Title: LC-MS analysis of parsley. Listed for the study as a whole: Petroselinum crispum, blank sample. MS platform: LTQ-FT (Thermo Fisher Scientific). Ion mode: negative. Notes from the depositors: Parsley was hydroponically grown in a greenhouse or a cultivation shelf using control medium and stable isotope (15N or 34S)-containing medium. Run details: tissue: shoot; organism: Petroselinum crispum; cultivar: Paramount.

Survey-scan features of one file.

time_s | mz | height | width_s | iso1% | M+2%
348 | 269.0875 | 1.3e4 | 332 | - | -
364 | 207.0509 | 1.4e4 | 332 | - | -
574 | 702.8861 | 2.7e4 | 41 | - | -
574 | 475.9236 | 2.1e4 | 45 | - | -
574 | 609.8940 | 1.5e4 | 24 | - | -
579 | 472.9246 | 7.6e4 | 45 | - | -
579 | 614.9002 | 6.6e4 | 41 | - | -
579 | 964.8327 | 3.0e4 | 46 | - | -
579 | 674.8843 | 2.7e4 | 46 | - | -
579 | 509.4096 | 2.5e4 | 36 | 78 | -
579 | 566.8960 | 1.8e4 | 36 | 101 | -
579 | 795.3551 | 1.6e4 | 19 | 112 | -
579 | 909.8240 | 1.0e4 | 24 | - | -
584 | 586.9056 | 9.4e4 | 45 | - | -
584 | 588.9032 | 8.9e4 | 41 | 59 | 32
584 | 587.9062 | 8.1e4 | 36 | - | -
584 | 615.9009 | 6.0e4 | 41 | - | -
584 | 605.8807 | 4.9e4 | 46 | - | -
584 | 860.8352 | 4.4e4 | 41 | 82 | -
584 | 803.8482 | 4.3e4 | 41 | 60 | -
584 | 730.8792 | 4.0e4 | 41 | - | -
584 | 558.9110 | 3.5e4 | 45 | 52 | 72
584 | 673.8907 | 3.0e4 | 27 | - | -
584 | 729.8795 | 2.9e4 | 36 | - | -
584 | 390.9357 | 2.7e4 | 45 | - | -
584 | 845.8469 | 2.6e4 | 28 | - | -
584 | 917.8274 | 2.5e4 | 32 | - | -
584 | 728.8796 | 2.4e4 | 36 | - | -
584 | 832.8439 | 2.4e4 | 36 | - | -
584 | 918.8223 | 2.3e4 | 32 | 79 | -
584 | 553.3982 | 2.1e4 | 41 | - | -
584 | 701.8818 | 2.0e4 | 32 | - | -
584 | 700.8863 | 2.0e4 | 36 | - | -
584 | 575.8872 | 2.0e4 | 46 | - | -
584 | 858.8428 | 1.7e4 | 24 | - | -
584 | 926.3100 | 1.6e4 | 22 | - | -
584 | 790.8533 | 1.5e4 | 32 | - | -
589 | 746.8573 | 9.6e4 | 36 | 46 | 29
589 | 744.8577 | 7.5e4 | 36 | - | -
589 | 616.8988 | 7.2e4 | 41 | 48 | -
